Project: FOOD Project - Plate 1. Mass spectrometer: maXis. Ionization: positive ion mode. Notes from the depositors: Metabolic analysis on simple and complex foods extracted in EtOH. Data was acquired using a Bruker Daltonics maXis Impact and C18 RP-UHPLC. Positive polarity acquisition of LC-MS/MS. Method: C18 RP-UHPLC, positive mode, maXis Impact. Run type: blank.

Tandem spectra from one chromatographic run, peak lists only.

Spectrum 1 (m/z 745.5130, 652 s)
745.5125 100
604.5348 18
603.5328 30
583.8901 5
312.3005 12
311.2940 22
184.0743 17
175.1347 6
87.0441 5

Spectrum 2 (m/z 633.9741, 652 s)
311.2935 100
284.2627 34
283.2618 95

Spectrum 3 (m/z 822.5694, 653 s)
820.0430 5
819.5294 5
790.5366 4
790.0429 15
789.5410 24
483.3620 4
312.2995 19
311.2943 100
267.2698 4
133.0844 5

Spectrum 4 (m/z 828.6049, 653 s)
571.4165 2
483.3669 2
439.3398 2
437.2348 3
393.2120 2
312.2986 20
311.2945 100
267.2697 5
177.1117 2
133.0859 4

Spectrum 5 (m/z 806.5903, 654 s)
483.3656 2
393.2104 3
313.3021 3
312.3000 17
311.2949 100
267.2690 5
184.0735 6
133.0854 3

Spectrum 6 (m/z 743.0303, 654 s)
604.5479 24
603.5344 67
312.2974 30
311.2934 100
308.2988 17
117.0893 14

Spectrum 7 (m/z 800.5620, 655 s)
798.0183 6
797.5352 8
768.5314 9
768.0291 6
767.5199 9
312.2996 27
311.2953 100
133.0870 5

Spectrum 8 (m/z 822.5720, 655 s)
820.5426 7
820.0392 5
819.5459 5
790.5338 12
790.0310 30
789.5366 30
312.2987 15
311.2947 100
184.0753 5
133.0862 6

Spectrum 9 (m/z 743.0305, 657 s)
604.5364 13
603.5376 56
312.2997 28
311.2948 100
308.2941 14
184.0753 16
175.1320 10

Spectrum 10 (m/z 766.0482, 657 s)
764.5316 13
764.1901 12
762.5961 8
437.2371 4
313.2952 6
312.2992 26
311.2952 100
186.0777 7
185.0762 12
184.0733 44

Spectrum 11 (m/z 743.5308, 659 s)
603.5390 26
312.2991 30
311.2946 100
267.2650 10

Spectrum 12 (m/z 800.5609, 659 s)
798.5263 7
798.0250 7
797.5439 10
768.5355 11
768.0248 15
767.5157 23
312.2958 16
311.2950 100
184.0730 6

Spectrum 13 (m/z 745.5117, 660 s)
745.5095 100
604.5396 6
603.5306 8
409.2656 2
312.2987 7
311.2956 31
267.2683 3
184.0740 3

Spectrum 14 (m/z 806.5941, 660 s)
804.5554 3
527.3942 3
483.3687 3
437.2418 3
393.2080 4
312.2992 20
311.2956 100
267.2671 4
184.0755 2
133.0841 3

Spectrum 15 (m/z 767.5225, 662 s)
767.5228 100
765.5372 2
765.1985 4
764.8648 6
764.5274 8
764.1923 5
312.2984 7
311.2941 33
267.2675 2
184.0719 2

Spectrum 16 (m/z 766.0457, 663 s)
764.5317 38
764.1959 25
762.5921 7
393.2094 6
312.2983 18
311.2948 100
267.2675 7
186.0797 8
185.0777 13
184.0732 43

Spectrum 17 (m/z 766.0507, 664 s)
764.5308 36
764.1945 34
762.5917 6
312.3002 23
311.2953 100
267.2683 7
186.0784 8
185.0769 20
184.0735 41
95.0858 4

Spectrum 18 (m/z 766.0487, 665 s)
764.5283 43
764.1896 43
703.5009 4
312.2976 24
311.2940 100
267.2664 7
186.0743 5
185.0778 10
184.0739 31
109.1003 3

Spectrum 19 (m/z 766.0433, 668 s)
764.5286 74
764.1930 53
762.5940 5
483.3670 4
409.2658 4
312.2984 15
311.2939 100
186.0785 6
185.0752 10
184.0731 44

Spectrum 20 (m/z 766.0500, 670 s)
764.5270 100
764.1938 65
554.3708 6
312.3018 27
311.2946 97
267.2662 6
186.0785 11
185.0773 13
184.0732 37
97.1026 6

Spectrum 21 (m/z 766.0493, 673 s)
764.5284 100
764.1939 68
467.3080 6
438.7942 7
438.2958 7
409.2660 4
312.2990 14
311.2950 49
185.0759 9
184.0741 25

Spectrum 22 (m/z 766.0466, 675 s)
764.5286 100
764.1933 80
467.8047 4
438.2889 6
409.2678 4
312.2984 9
311.2962 32
186.0802 4
185.0737 4
184.0736 31

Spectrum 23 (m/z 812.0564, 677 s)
812.0535 100
810.5478 12
775.5261 7
764.2016 7
483.3710 7
312.2956 18
311.2954 48
261.1305 7
184.0751 18

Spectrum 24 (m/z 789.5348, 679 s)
789.5366 100
764.8644 6
764.5196 5
577.5164 5
504.3489 11
478.3295 6
363.9816 3
312.2967 10
311.2968 35
184.0735 20

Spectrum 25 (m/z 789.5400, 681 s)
789.5345 100
764.8541 5
764.5314 6
505.3527 8
504.3442 18
478.3296 13
312.2996 10
311.2953 43
184.0746 31

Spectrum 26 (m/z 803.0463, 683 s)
803.0441 100
800.5734 7
800.0476 8
768.0281 5
767.5308 6
312.2970 16
311.2966 89
146.9797 5

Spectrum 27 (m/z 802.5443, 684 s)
802.5460 100
800.5666 5
800.0999 4
767.5239 6
504.3396 4
312.2964 17
311.2955 51
283.2649 4

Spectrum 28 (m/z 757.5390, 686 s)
754.5305 4
754.0267 4
496.3335 3
389.2532 3
312.2966 3
311.2960 9
185.0779 4
184.0738 100
124.9992 2

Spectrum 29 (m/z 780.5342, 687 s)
780.5324 100
724.4998 21
723.4962 44
600.5121 9
599.5023 39
578.5270 9
577.5195 25
312.2969 14
311.2954 71
146.9822 53

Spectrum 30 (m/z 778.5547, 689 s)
776.5452 7
776.0355 10
724.4946 10
723.4954 37
600.5009 7
599.5009 21
577.5212 19
312.2979 25
311.2955 100
146.9819 40

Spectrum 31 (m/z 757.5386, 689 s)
754.0264 5
312.2996 3
311.2946 9
185.0782 4
184.0734 100

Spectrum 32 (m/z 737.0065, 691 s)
737.0058 100
433.2372 5
312.2978 11
311.2940 42
184.0751 12

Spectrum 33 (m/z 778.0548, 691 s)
778.0527 8
776.0334 8
775.5384 13
723.4947 45
600.5009 8
599.5043 33
577.5236 19
312.2967 20
311.2949 100
146.9828 41

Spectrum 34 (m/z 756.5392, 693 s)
756.5405 6
754.5349 3
754.0224 7
753.5234 7
753.0213 3
438.2885 3
312.2966 15
311.2951 75
184.0732 100
124.9983 2

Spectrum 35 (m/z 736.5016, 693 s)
736.5043 100
732.9920 4
433.2339 6
312.3020 6
311.2936 33
184.0739 7

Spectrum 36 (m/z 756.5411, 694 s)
756.5508 4
755.0058 2
754.5223 4
754.0205 4
753.5230 5
313.3012 3
312.2990 23
311.2951 100
185.0778 4
184.0735 96

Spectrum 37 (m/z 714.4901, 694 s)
714.4910 100
711.2269 8
710.9808 10
312.3024 10
311.2949 35

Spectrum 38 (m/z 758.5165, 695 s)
758.5172 100
756.5394 3
312.2982 10
311.2958 45
185.0760 5
184.0732 95
124.9993 3

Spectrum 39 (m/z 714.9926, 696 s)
714.9957 100
535.1909 4
312.2988 10
311.2946 35

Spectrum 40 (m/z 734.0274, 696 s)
732.5094 11
732.0063 27
731.5063 22
731.0101 10
730.5043 10
312.2971 37
311.2954 100
184.0719 14

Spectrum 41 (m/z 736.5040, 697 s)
736.5045 100
433.2301 2
312.2965 13
311.2950 55
184.0746 3
95.0858 2

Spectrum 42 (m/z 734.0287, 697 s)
734.0290 3
732.5012 4
732.0103 7
731.5129 11
313.3030 4
312.2990 20
311.2954 100

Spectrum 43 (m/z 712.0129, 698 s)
710.4722 13
710.0028 20
709.4968 13
708.9970 10
312.2943 18
311.2953 100

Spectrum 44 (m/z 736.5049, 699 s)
736.5050 100
734.5378 2
734.0269 2
313.2988 2
312.2989 8
311.2959 44
184.0724 2

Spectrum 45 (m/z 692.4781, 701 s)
692.4810 100
311.2927 19

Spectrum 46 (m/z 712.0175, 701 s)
710.4861 19
710.0245 8
709.4924 25
708.4916 9
312.2993 33
311.2949 100

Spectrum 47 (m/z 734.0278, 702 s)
732.0117 3
731.5076 5
703.5053 2
339.3273 2
313.2996 3
312.2991 21
311.2952 100
267.2662 2
184.0717 3
95.0852 2

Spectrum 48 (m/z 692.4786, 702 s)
692.4780 100
312.2999 4
311.2947 18

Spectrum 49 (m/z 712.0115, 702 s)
710.4944 6
710.0074 6
709.4960 7
708.9872 5
312.2976 22
311.2937 100
133.0889 3

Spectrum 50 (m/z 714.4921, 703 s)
714.4893 100
313.3009 1
312.2997 8
311.2948 34
311.2351 1
283.2591 1

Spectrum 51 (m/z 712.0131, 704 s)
712.0104 3
710.5016 4
709.9963 2
709.4904 3
313.2990 3
312.2983 17
311.2950 100
283.2617 2

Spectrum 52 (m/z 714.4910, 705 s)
714.4907 100
710.9760 1
313.3019 1
312.2983 7
311.2948 34
267.2683 1
95.0854 1
85.1016 1

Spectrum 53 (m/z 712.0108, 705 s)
712.0088 2
313.3039 4
312.2984 17
311.2961 100
311.2325 2

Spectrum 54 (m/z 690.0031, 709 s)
688.4724 6
687.4725 13
619.5324 5
312.2981 30
311.2956 100

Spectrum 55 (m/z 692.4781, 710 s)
692.4788 100
313.3009 1
312.2982 7
311.2945 22
311.2176 1
85.0997 1

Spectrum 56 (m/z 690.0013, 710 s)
687.4741 7
312.2998 30
311.2944 100

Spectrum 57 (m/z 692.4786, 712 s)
692.4781 100
613.4286 1
313.3075 1
312.2973 6
311.2954 20

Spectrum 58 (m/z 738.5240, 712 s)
738.5216 100
737.0083 16
736.5077 15
433.2343 4
312.3000 18
311.2944 39
267.2686 4

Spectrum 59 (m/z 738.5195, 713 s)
738.5214 100
737.0014 18
736.9258 2
736.5067 22
433.2261 3
312.2956 9
311.2964 46
184.0712 3

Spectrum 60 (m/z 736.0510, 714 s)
734.4853 5
421.2362 5
312.2947 21
311.2942 100
184.0737 7

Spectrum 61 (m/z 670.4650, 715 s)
670.4650 100
312.3002 4
311.2937 11

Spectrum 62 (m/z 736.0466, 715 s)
732.5027 5
312.3008 22
311.2965 100
283.2562 6
184.0727 9

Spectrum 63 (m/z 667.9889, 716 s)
312.2971 29
311.2966 100

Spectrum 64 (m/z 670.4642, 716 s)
670.4644 100
312.2978 2
311.2945 13

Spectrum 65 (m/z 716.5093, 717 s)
716.5101 100
714.9896 18
714.4941 10
377.2119 3
312.2985 13
311.2975 48

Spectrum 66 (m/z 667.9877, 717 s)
313.3045 5
312.2995 21
311.2950 100

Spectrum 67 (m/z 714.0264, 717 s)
710.9886 7
710.7307 6
710.4780 6
312.3005 20
311.2952 100

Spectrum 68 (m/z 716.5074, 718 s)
716.5075 100
714.9891 8
714.4976 12
313.3004 1
312.3013 6
311.2940 41
166.0944 2
123.1184 2
95.0866 2

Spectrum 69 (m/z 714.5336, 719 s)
711.4777 3
711.2299 3
710.9850 2
457.2805 3
377.2132 4
313.2997 4
312.2989 25
311.2953 100
311.2358 3
267.2642 3

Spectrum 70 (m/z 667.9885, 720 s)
312.3004 26
311.2960 100
311.2254 3
111.1186 3
95.0862 4

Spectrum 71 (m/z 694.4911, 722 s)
694.4957 100
692.9847 19
692.4788 23
597.4869 7
575.5020 7
312.3005 11
311.2942 25

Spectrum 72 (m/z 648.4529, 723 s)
648.4521 100
311.2964 6
184.0721 2

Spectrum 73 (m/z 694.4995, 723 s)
694.4953 100
692.9898 9
692.4765 11
597.4800 6
575.5034 4
377.2148 3
312.3016 7
311.2927 36

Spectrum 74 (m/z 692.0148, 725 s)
688.9868 6
575.4971 4
313.3015 3
312.2979 19
311.2948 100

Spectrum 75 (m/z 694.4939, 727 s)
694.4943 100
692.9785 5
692.4772 6
598.4855 2
597.4874 2
575.5146 4
377.2076 2
313.2981 2
312.2981 13
311.2952 39

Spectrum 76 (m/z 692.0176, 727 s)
688.9761 4
688.7068 4
597.4856 5
576.5101 4
312.2984 35
311.2948 100

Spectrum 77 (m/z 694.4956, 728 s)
694.4933 100
692.9811 6
692.4760 7
597.4853 5
575.5029 5
312.3007 10
311.2945 43
267.2659 2
109.1012 2
95.0847 2

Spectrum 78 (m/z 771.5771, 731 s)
769.4880 9
760.5830 12
723.4922 8
630.5530 13
629.5496 29
627.5335 10
599.5014 10
341.3059 7
184.0734 100
146.9818 21

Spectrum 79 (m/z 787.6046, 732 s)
784.5756 39
783.5730 14
725.5024 20
724.4980 12
601.5088 16
600.5056 14
579.5269 10
578.5230 10
184.0736 100
146.9819 42

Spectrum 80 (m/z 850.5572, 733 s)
784.5755 12
783.5721 56
782.5686 100
724.4996 15
723.4940 33
599.5020 20
577.5170 12
576.5087 12
575.5041 34
146.9817 32

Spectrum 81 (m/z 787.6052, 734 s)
787.6064 5
784.5750 9
783.5731 3
725.5001 5
724.4976 3
601.5085 4
600.5046 3
185.0765 5
184.0735 100
146.9819 10

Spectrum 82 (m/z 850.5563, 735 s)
783.5723 20
782.5682 40
724.4963 7
723.4956 15
599.5043 8
577.5142 9
576.5067 32
575.5037 100
184.0734 7
146.9814 13

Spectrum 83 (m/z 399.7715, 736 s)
357.2314 46
340.2233 24
339.2210 100
331.2162 22
321.2100 20
313.2076 10
184.0730 8
163.0155 19
125.0000 12
86.0964 12

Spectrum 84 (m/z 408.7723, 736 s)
355.1926 100
354.1981 95
336.1814 39
335.1659 44
334.1690 34
184.0743 64
174.9912 35
163.0154 92
124.9989 64
86.0979 47

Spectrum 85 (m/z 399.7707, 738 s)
357.2317 38
340.2256 19
339.2210 100
331.2162 26
321.2106 15
313.2072 14
184.0741 10
163.0149 21
124.9991 15
86.0965 15

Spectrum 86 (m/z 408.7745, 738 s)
357.2319 23
355.1933 100
353.1795 20
339.2220 46
335.1683 43
184.0752 38
181.0244 23
163.0149 88
125.0013 55
86.0963 35
